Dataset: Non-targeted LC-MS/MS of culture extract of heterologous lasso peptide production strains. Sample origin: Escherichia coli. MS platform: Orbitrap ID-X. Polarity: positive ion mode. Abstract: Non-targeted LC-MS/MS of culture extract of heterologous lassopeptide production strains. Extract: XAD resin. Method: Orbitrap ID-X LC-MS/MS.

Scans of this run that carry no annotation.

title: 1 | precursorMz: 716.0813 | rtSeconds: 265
m/e Intensity
86.098 162
136.079 152
226.124 428
243.140 182
357.222 637
405.062 383
449.053 201
493.044 710
511.055 999
575.519 651
580.079 399
598.088 193
629.062 152
647.076 160

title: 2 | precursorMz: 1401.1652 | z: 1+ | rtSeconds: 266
m/e Intensity
356.025 214
384.019 270
471.050 272
577.059 316
595.067 220
610.339 210
708.080 317
800.106 571
826.085 529
1160.105 697
1178.110 239
1247.149 241
1296.126 234
1383.160 999

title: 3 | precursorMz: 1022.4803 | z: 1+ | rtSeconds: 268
m/e Intensity
155.081 171
284.124 793
312.155 200
355.198 120
369.214 235
383.193 352
397.209 523
468.281 309
496.277 485
595.345 236
724.386 104
825.435 104
924.502 619
1022.479 999

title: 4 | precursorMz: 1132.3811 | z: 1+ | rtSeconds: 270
m/e Intensity
116.071 100
126.055 12
183.149 390
211.144 457
229.155 133
296.233 11
324.228 330
326.208 100
439.291 999

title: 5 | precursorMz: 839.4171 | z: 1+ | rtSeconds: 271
m/e Intensity
155.081 360
256.130 118
284.125 999
285.128 523
337.225 112
369.213 211
370.217 192
397.209 461
398.212 416
496.277 116
497.279 206
596.316 111
643.330 225
644.332 703

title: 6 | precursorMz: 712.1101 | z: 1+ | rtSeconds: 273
m/e Intensity
224.061 806
225.064 332
226.125 313
356.031 211
357.033 225
385.030 325
402.039 304
403.041 458
454.053 235
471.061 421
472.064 999
489.072 258
490.075 601
559.099 214

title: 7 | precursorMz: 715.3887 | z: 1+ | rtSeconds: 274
m/e Intensity
86.098 112
155.085 41
183.154 67
184.157 38
200.144 47
211.149 40
224.108 38
229.160 369
242.156 41
326.148 35
326.169 74
326.216 999
470.274 34
471.277 45

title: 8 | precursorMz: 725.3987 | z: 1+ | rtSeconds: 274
m/e Intensity
110.073 152
116.072 100
183.152 372
211.148 251
214.101 234
232.113 167
251.155 134
259.124 410
270.093 172
287.120 147
326.214 100
372.210 667
376.231 106
400.206 999

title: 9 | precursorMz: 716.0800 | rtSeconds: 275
m/e Intensity
86.098 250
95.087 120
229.159 126
246.042 99
325.194 139
326.214 256
327.217 168
405.059 185
449.049 133
489.280 213
493.041 372
511.051 497
575.515 999
580.075 178

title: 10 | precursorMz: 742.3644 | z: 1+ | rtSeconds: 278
m/e Intensity
86.096 167
167.082 92
183.149 53
184.108 86
195.077 54
212.103 546
215.139 42
229.155 999
244.129 35
284.125 59
309.147 57
343.198 36
423.227 54
440.251 396

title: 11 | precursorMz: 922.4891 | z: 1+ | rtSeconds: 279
m/e Intensity
127.088 265
155.083 203
169.135 999
197.130 314
254.152 188
316.191 444
338.138 220
367.239 194
373.213 436
409.214 271
437.208 524
486.297 353
550.294 391
607.317 260

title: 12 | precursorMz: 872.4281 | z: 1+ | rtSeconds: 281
m/e Intensity
230.114 21
532.253 82
615.327 79
674.329 44
675.311 179
700.343 295
745.364 24
757.403 22
758.385 74
772.327 221
783.416 180
789.354 395
855.401 220
872.427 999

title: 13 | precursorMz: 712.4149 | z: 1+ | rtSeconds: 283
m/e Intensity
141.105 380
152.084 133
153.105 163
180.080 243
181.100 173
183.127 412
217.138 229
223.123 288
229.159 888
292.183 205
320.178 371
439.254 999
467.249 182
599.342 486

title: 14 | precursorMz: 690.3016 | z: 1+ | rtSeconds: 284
m/e Intensity
183.149 75
212.082 31
214.098 999
241.109 240
252.077 381
269.104 117
312.075 189
337.166 49
354.193 278
365.161 277
382.188 238
479.241 28
564.330 202
592.325 251

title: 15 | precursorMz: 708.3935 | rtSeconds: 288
m/e Intensity
84.082 55
86.098 149
110.073 70
130.052 75
147.079 175
169.136 71
183.152 45
227.107 64
229.159 56
244.104 48
244.134 999
366.209 77
440.257 54
567.517 62

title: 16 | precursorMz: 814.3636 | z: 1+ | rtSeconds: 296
m/e Intensity
116.071 170
183.149 571
211.144 441
217.061 308
304.093 152
326.208 295
330.072 999
348.083 427
439.291 178
443.156 218
461.166 118
471.150 265
489.160 204
681.285 247

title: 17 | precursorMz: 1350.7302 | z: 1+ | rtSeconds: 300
m/e Intensity
120.080 49
127.086 125
155.081 80
169.133 74
215.139 115
229.155 999
302.150 64
376.223 78
409.207 49
437.203 79
530.298 518
550.290 70
581.372 58
607.309 47

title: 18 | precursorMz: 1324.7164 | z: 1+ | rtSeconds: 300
m/e Intensity
120.081 49
127.087 105
155.082 116
229.156 999
230.115 104
230.159 155
302.154 63
318.238 47
354.166 47
376.231 61
530.300 332
531.302 155
552.285 51
1127.563 68

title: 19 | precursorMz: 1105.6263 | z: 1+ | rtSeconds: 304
m/e Intensity
183.151 79
215.141 103
226.157 190
308.201 278
391.239 174
409.250 220
519.298 95
537.309 195
620.347 220
638.358 440
834.482 122
852.491 999
891.503 263
1105.617 270

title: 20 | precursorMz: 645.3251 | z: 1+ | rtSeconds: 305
m/e Intensity
86.096 39
115.087 28
120.081 26
127.087 26
183.149 47
201.124 40
217.134 222
224.104 72
229.155 999
252.098 35
270.109 186
371.172 39
389.183 165
417.177 68

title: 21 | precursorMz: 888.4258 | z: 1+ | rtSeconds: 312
m/e Intensity
226.119 36
421.186 21
468.244 26
527.295 64
616.306 27
631.321 225
677.326 34
746.383 25
773.399 63
774.379 183
799.410 421
860.431 26
871.394 314
888.422 999

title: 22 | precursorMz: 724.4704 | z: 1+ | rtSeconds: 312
m/e Intensity
86.098 22
87.045 229
89.061 999
103.077 21
110.073 20
117.093 19
131.072 45
133.088 631
147.104 28
175.100 36
177.115 115
217.138 20
221.143 25
263.145 22

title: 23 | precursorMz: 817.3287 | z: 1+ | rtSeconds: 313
m/e Intensity
116.070 48
183.149 113
211.144 104
213.123 37
229.155 25
253.071 23
281.067 72
326.208 85
366.156 999
394.152 148
464.134 39
576.294 22
604.287 40
719.350 238

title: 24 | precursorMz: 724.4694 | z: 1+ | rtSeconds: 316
m/e Intensity
87.045 200
89.061 999
101.061 35
103.077 23
117.093 21
129.093 15
131.072 52
133.088 605
147.104 37
175.099 33
177.115 139
191.131 17
221.142 35
283.180 23

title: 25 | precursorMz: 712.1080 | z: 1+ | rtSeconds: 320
m/e Intensity
137.025 281
224.059 990
315.002 263
356.029 764
374.039 240
384.025 636
402.036 845
425.051 287
443.063 327
453.048 243
471.058 999
489.069 903
507.080 227
540.081 259

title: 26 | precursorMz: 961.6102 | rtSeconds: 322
m/e Intensity
155.083 226
183.151 425
211.146 296
217.136 215
244.132 598
300.195 243
310.216 482
337.227 288
454.271 999
455.274 750
699.397 443
718.494 230
844.413 244
861.440 418

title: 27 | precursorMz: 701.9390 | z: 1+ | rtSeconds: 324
m/e Intensity
86.098 393
136.042 370
165.070 521
183.154 357
195.081 336
226.125 339
226.907 902
230.120 999
262.884 385
264.882 397
277.003 348
396.913 320
413.916 349
415.915 364

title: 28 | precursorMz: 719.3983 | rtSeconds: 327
m/e Intensity
86.098 288
120.083 111
136.079 120
187.112 153
226.125 116
233.134 999
245.192 109
261.130 872
312.164 116
374.218 393
428.226 242
505.315 609
578.531 104
588.320 114

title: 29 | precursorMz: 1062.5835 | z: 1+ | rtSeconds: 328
m/e Intensity
183.149 122
215.139 265
308.198 267
391.235 232
409.245 302
519.292 201
537.302 337
594.351 136
610.355 139
620.339 228
638.350 845
834.469 178
848.449 231
852.480 999

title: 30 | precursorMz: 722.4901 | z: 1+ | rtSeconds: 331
m/e Intensity
86.098 53
87.045 144
89.061 999
101.061 48
103.077 38
131.072 41
133.088 674
147.104 59
175.100 36
177.115 116
191.131 36
229.159 46
244.134 70
496.322 44

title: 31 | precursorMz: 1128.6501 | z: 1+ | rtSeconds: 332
m/e Intensity
120.081 155
343.186 135
344.187 147
456.269 130
584.330 184
585.332 261
586.334 195
783.468 205
784.473 240
785.473 210
928.507 273
929.509 636
930.513 999
1128.646 510

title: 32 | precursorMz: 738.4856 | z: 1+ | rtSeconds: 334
m/e Intensity
87.045 243
89.061 999
101.061 54
103.077 55
117.093 18
129.093 29
131.072 48
133.088 550
147.104 82
175.100 40
177.115 107
191.131 29
221.143 28
235.158 18

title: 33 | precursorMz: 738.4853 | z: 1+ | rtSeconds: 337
m/e Intensity
87.039 35
87.046 205
89.055 168
89.062 999
101.062 43
103.078 28
131.073 43
133.076 87
133.089 647
147.105 45
175.101 33
177.116 131
191.133 27
221.144 33

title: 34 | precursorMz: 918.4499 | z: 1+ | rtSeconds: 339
m/e Intensity
214.098 999
229.155 722
241.109 238
252.077 164
266.150 68
269.104 195
312.075 221
354.193 326
365.161 113
382.189 278
439.293 157
564.330 162
592.325 249
820.471 948

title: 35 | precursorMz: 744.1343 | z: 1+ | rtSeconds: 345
m/e Intensity
137.026 158
238.076 999
315.002 128
356.029 244
374.041 172
384.025 148
402.036 237
416.052 142
443.063 141
461.074 281
485.074 309
489.069 146
503.085 320
521.096 200

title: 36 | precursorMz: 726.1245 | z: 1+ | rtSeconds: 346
m/e Intensity
137.027 331
238.077 705
315.004 274
356.031 905
374.043 461
384.028 552
402.039 731
416.055 402
443.066 421
471.062 322
485.078 999
503.089 808
554.102 399
590.123 270

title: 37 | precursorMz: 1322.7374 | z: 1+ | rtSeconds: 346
m/e Intensity
120.081 104
217.134 73
245.129 79
298.177 110
342.182 149
397.246 134
427.273 69
455.267 148
472.293 94
496.314 124
583.325 354
827.429 999
1078.626 168
1322.728 513

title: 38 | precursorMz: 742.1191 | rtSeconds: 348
m/e Intensity
189.090 190
208.064 523
217.138 133
236.060 294
315.002 141
356.029 266
376.231 133
384.025 176
402.036 258
461.074 240
473.285 999
485.074 372
489.070 138
503.085 259

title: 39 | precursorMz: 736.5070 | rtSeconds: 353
m/e Intensity
86.098 61
87.045 178
89.061 999
101.061 71
103.077 85
133.088 587
147.079 54
147.104 114
177.115 97
183.152 37
191.131 59
229.159 39
244.134 213
337.228 37

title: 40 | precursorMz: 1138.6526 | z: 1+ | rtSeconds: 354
m/e Intensity
120.082 195
211.147 160
217.136 198
244.132 319
245.131 192
342.185 406
427.276 211
455.270 360
583.331 742
781.466 196
827.439 999
894.553 546
940.525 556
1138.662 563

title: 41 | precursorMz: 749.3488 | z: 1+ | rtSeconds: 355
m/e Intensity
292.127 44
393.191 27
405.211 66
421.184 11
439.195 90
535.263 23
536.247 739
552.278 14
603.328 11
636.263 59
649.331 999
749.346 506

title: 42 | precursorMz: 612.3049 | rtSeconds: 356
m/e Intensity
86.096 21
120.081 23
130.066 28
171.150 54
183.150 54
199.145 38
211.144 21
227.119 230
255.114 999
283.109 625
330.204 34
342.183 21
344.184 31
380.163 256

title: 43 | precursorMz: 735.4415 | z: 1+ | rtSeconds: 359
m/e Intensity
87.045 199
89.061 999
101.061 92
133.088 580
177.115 78
183.153 259
209.132 106
211.148 89
229.159 788
237.129 79
394.216 79
439.301 200
479.307 79
507.302 84

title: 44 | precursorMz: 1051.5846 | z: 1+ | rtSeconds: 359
m/e Intensity
120.081 141
197.165 105
217.134 161
225.160 88
245.128 149
342.181 305
427.271 187
455.266 368
472.292 152
486.271 98
555.330 109
583.325 999
807.475 165
827.429 940

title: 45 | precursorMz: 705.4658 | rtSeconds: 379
m/e Intensity
81.071 88
83.087 49
87.045 58
89.061 313
95.087 119
97.103 35
101.061 41
103.077 31
109.103 57
121.103 30
133.088 147
147.104 39
563.516 66
564.519 999

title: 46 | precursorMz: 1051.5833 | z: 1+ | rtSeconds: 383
m/e Intensity
120.080 149
197.164 101
217.133 140
225.160 93
245.129 118
342.181 298
427.271 172
455.265 371
472.292 151
555.328 103
583.324 999
807.475 166
827.428 809
1051.577 88

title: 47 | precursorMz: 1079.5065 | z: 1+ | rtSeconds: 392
m/e Intensity
251.137 55
305.090 44
323.101 44
341.111 15
420.154 100
438.164 172
505.242 31
533.236 232
551.247 999

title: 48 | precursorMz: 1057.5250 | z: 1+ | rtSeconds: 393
m/e Intensity
103.039 39
227.118 317
228.121 96
229.155 215
230.158 44
245.113 49
255.113 999
256.116 409
283.108 401
284.111 151
344.184 51
380.161 113
381.163 81
494.561 31

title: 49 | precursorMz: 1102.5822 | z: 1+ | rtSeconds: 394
m/e Intensity
183.149 72
227.119 185
229.156 222
255.114 999
283.110 527
344.183 170
380.163 307
493.250 88
511.257 155
573.232 281
574.237 270
583.327 88
926.496 70
927.506 94

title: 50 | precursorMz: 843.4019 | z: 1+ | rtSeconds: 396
m/e Intensity
89.060 9
359.208 9
527.302 43
599.286 17
603.334 123
674.359 11
700.385 12
745.408 34
746.391 29
755.430 21
771.424 394
799.420 32
815.416 33
843.409 999

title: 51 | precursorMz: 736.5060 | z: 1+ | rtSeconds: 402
m/e Intensity
87.045 194
89.061 999
101.061 217
103.077 242
117.057 41
131.072 35
133.088 513
147.104 230
161.120 30
177.115 61
191.131 84
205.147 50
235.158 30
249.174 29

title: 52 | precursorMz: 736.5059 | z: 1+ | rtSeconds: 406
m/e Intensity
87.046 168
89.055 167
89.062 999
101.062 185
103.069 32
103.078 207
117.057 47
133.076 64
133.089 474
147.105 256
177.116 71
191.132 94
205.149 43
623.333 42

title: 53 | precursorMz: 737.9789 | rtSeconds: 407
m/e Intensity
87.045 231
89.061 999
90.064 75
101.061 70
103.077 73
117.093 31
129.093 36
131.072 42
133.088 536
134.091 56
147.104 79
177.115 102
191.131 33
221.142 31

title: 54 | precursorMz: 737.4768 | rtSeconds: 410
m/e Intensity
87.045 228
89.061 999
90.064 57
101.061 80
103.077 61
117.093 28
129.093 33
131.072 39
133.088 588
134.092 51
147.104 71
177.115 123
191.131 31
221.143 35

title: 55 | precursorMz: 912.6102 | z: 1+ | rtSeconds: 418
m/e Intensity
101.059 160
103.075 125
129.091 54
131.070 63
133.086 999
145.086 33
147.101 225
175.097 45
177.112 171
191.128 108
221.139 36
235.154 54
293.197 32
912.614 108

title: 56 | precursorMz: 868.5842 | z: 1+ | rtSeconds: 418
m/e Intensity
101.059 139
103.075 125
129.091 49
131.070 64
133.086 999
145.086 24
147.101 182
175.097 34
177.112 195
191.128 96
221.138 34
235.154 47
293.198 29
868.584 77

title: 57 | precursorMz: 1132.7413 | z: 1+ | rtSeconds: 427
m/e Intensity
117.092 30
127.076 30
129.092 60
131.071 64
133.087 999
147.103 142
175.098 51
177.114 200
191.130 85
221.141 42
235.157 44
283.178 25
381.254 27
1132.752 200

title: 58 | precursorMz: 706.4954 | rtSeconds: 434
m/e Intensity
87.045 193
89.061 999
95.087 44
101.061 226
103.077 270
117.056 105
131.072 54
133.088 360
147.104 277
161.120 44
191.131 68
205.147 63
564.518 46
565.521 303

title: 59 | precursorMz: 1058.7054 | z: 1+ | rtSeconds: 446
m/e Intensity
103.076 144
117.055 34
127.076 35
129.092 63
131.071 59
131.108 33
133.087 999
147.103 213
175.098 40
177.114 171
191.129 110
221.140 36
235.157 64
1058.709 150

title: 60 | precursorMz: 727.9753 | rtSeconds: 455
m/e Intensity
87.039 45
87.046 274
89.055 166
89.062 999
101.062 68
102.070 51
103.078 42
117.094 41
129.094 51
131.073 46
133.076 67
133.089 528
147.105 38
177.116 139

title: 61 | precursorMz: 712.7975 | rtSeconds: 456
m/e Intensity
87.045 340
89.061 999
90.064 42
101.061 56
102.069 111
117.093 53
124.083 68
129.093 45
131.072 51
133.088 589
134.091 36
146.096 37
177.115 196
221.142 48

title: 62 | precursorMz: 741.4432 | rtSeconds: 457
m/e Intensity
85.066 31
87.045 310
89.061 999
101.061 66
102.069 96
117.093 41
124.083 33
129.093 45
131.072 51
133.088 568
146.096 33
147.104 38
177.115 155
221.143 32

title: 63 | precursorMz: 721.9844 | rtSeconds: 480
m/e Intensity
85.066 40
87.045 360
89.061 999
90.064 42
101.061 95
102.069 74
117.093 47
124.083 47
129.093 61
131.072 52
133.088 631
147.104 49
177.115 190
191.131 39

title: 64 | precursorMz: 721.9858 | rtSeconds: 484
m/e Intensity
85.066 38
87.045 348
89.061 999
101.061 88
102.069 124
117.093 48
124.083 83
129.093 49
131.073 53
133.088 622
146.096 37
147.104 45
177.116 206
221.143 50

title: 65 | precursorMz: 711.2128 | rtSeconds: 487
m/e Intensity
87.045 396
89.061 999
90.064 40
101.061 83
102.069 136
109.077 36
117.093 63
124.083 80
129.093 49
131.072 53
133.088 575
146.096 56
177.115 197
221.142 49

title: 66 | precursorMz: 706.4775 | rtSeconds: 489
m/e Intensity
85.066 43
87.045 296
87.064 40
89.061 999
101.061 141
102.069 41
103.041 74
103.077 79
129.093 71
133.088 547
147.104 88
177.115 143
191.131 64
565.521 104

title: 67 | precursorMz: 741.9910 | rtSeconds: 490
m/e Intensity
85.066 45
87.045 347
89.061 999
101.061 127
102.069 51
103.040 76
103.077 57
117.093 46
129.093 75
131.072 41
133.088 522
147.104 61
177.115 150
191.131 40

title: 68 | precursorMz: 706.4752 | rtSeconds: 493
m/e Intensity
85.066 49
87.045 333
89.061 999
101.061 124
102.069 58
103.077 51
117.093 47
129.093 69
131.072 47
133.088 600
147.104 79
177.115 151
191.131 54
565.521 48

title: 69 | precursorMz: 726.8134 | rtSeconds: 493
m/e Intensity
85.066 54
87.045 402
87.064 55
89.061 999
90.064 46
101.061 111
102.069 102
117.093 62
124.083 60
129.093 82
131.072 49
133.088 628
147.104 52
177.115 202

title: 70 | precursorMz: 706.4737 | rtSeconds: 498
m/e Intensity
87.039 55
87.046 325
89.055 162
89.062 999
101.062 132
102.070 68
103.077 55
117.094 57
129.094 60
133.076 73
133.089 559
147.105 58
177.116 171
565.524 64

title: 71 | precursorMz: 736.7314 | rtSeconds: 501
m/e Intensity
87.045 380
89.061 999
90.064 50
101.061 86
102.069 89
103.041 60
117.093 50
124.083 54
129.093 48
131.072 46
133.088 569
134.092 47
177.115 174
221.143 42

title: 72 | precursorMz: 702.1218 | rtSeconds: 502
m/e Intensity
85.066 52
87.045 410
89.061 999
90.064 45
101.061 116
102.069 81
103.040 207
117.093 59
124.083 46
129.093 80
131.072 57
133.088 570
134.091 43
177.115 172

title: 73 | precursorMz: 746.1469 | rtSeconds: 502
m/e Intensity
85.066 46
87.045 400
87.064 50
89.061 999
90.064 44
101.061 117
102.069 99
103.040 108
117.093 60
124.083 52
129.093 70
131.072 45
133.088 568
177.115 172

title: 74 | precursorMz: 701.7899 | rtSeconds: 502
m/e Intensity
85.066 60
87.045 387
87.064 62
89.061 999
101.061 131
102.069 85
103.041 104
103.077 46
109.077 54
117.093 54
129.093 93
133.088 608
147.104 53
177.115 187

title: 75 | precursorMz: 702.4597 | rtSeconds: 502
m/e Intensity
85.066 66
87.045 396
87.064 61
89.061 999
90.064 60
101.061 124
102.069 78
103.040 77
117.093 54
124.083 52
129.093 88
131.072 50
133.088 574
177.115 182

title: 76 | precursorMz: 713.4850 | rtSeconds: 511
m/e Intensity
85.066 51
87.045 323
87.064 51
89.061 999
101.061 135
102.069 57
103.077 80
109.077 39
117.093 44
129.093 71
133.088 595
147.104 83
177.115 149
191.131 50

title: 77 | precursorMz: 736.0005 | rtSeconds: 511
m/e Intensity
85.066 51
87.045 323
87.064 54
89.061 999
90.064 53
101.061 131
102.069 52
103.077 72
129.093 71
131.072 49
133.088 566
147.104 65
177.115 139
191.131 49

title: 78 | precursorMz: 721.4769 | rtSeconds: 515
m/e Intensity
85.066 61
87.045 345
87.064 50
89.061 999
101.061 111
102.069 93
109.077 40
117.093 52
124.083 47
129.093 77
131.072 51
133.088 596
147.104 54
177.115 180

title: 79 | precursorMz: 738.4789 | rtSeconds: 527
m/e Intensity
85.066 40
87.045 361
89.061 999
90.064 43
101.061 121
102.069 85
103.077 31
117.093 46
124.083 34
129.093 52
131.072 42
133.088 539
147.104 44
177.115 106

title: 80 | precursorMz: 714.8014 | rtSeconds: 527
m/e Intensity
85.066 53
87.045 358
87.064 47
89.061 999
90.064 53
101.061 150
102.069 77
117.093 46
124.083 54
129.093 62
133.088 547
134.092 43
147.104 50
177.116 163

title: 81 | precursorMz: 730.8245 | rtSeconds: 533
m/e Intensity
85.066 65
87.045 390
87.064 58
89.061 999
101.061 171
102.069 52
103.077 65
109.077 50
117.093 59
129.093 102
133.088 603
147.104 80
177.115 180
191.131 67

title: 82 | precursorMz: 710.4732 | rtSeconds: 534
m/e Intensity
85.066 59
87.045 369
87.064 60
89.061 999
90.064 44
101.061 148
102.069 80
103.077 48
109.077 52
129.093 89
133.088 567
147.104 72
177.115 175
191.131 49

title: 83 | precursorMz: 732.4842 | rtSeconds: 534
m/e Intensity
85.066 58
87.045 368
89.061 999
101.061 145
102.069 95
103.077 56
117.093 59
124.082 51
129.093 90
131.073 48
133.088 563
147.104 61
177.115 187
191.131 48

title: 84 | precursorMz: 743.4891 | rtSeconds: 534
m/e Intensity
85.066 52
87.045 360
87.064 47
89.061 999
90.064 55
101.061 117
102.069 79
103.077 45
117.093 47
129.093 63
133.088 534
134.092 44
147.104 55
177.115 142

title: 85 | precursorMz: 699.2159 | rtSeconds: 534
m/e Intensity
85.066 66
87.045 383
87.064 60
89.061 999
101.061 145
102.069 77
103.077 49
117.093 47
129.093 72
131.072 43
133.088 582
147.104 61
177.115 155
191.131 43

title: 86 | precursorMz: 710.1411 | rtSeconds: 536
m/e Intensity
85.067 60
87.039 64
87.046 387
87.064 62
89.055 161
89.062 999
101.062 153
102.070 78
124.084 57
129.094 77
133.076 74
133.089 584
147.105 69
177.116 195

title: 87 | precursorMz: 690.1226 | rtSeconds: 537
m/e Intensity
80.055 70
85.065 59
87.045 373
87.063 52
89.060 999
101.060 155
102.068 97
103.076 53
124.082 44
129.092 82
133.087 499
147.103 62
177.114 126
191.130 48

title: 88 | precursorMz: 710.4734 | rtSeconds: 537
m/e Intensity
85.066 63
87.045 384
87.064 50
89.061 999
101.061 154
102.069 93
103.077 56
117.093 48
124.083 46
129.093 85
131.072 45
133.088 576
147.104 75
177.115 172

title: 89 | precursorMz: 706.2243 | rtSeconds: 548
m/e Intensity
85.067 74
87.039 63
87.046 384
87.064 63
89.055 159
89.062 999
101.062 185
102.070 82
103.078 67
129.094 91
133.089 612
147.105 93
177.116 174
191.132 62

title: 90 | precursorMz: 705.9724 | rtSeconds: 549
m/e Intensity
85.066 63
87.045 349
89.061 999
101.061 160
102.069 63
103.077 69
117.093 54
129.093 87
131.091 52
133.088 581
147.104 88
177.115 192
191.131 62
564.518 83

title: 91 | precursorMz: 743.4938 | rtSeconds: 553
m/e Intensity
85.067 47
87.039 60
87.046 366
89.055 157
89.062 999
101.062 159
102.070 67
103.078 66
129.094 65
131.073 48
133.089 495
147.105 79
177.116 128
191.133 61
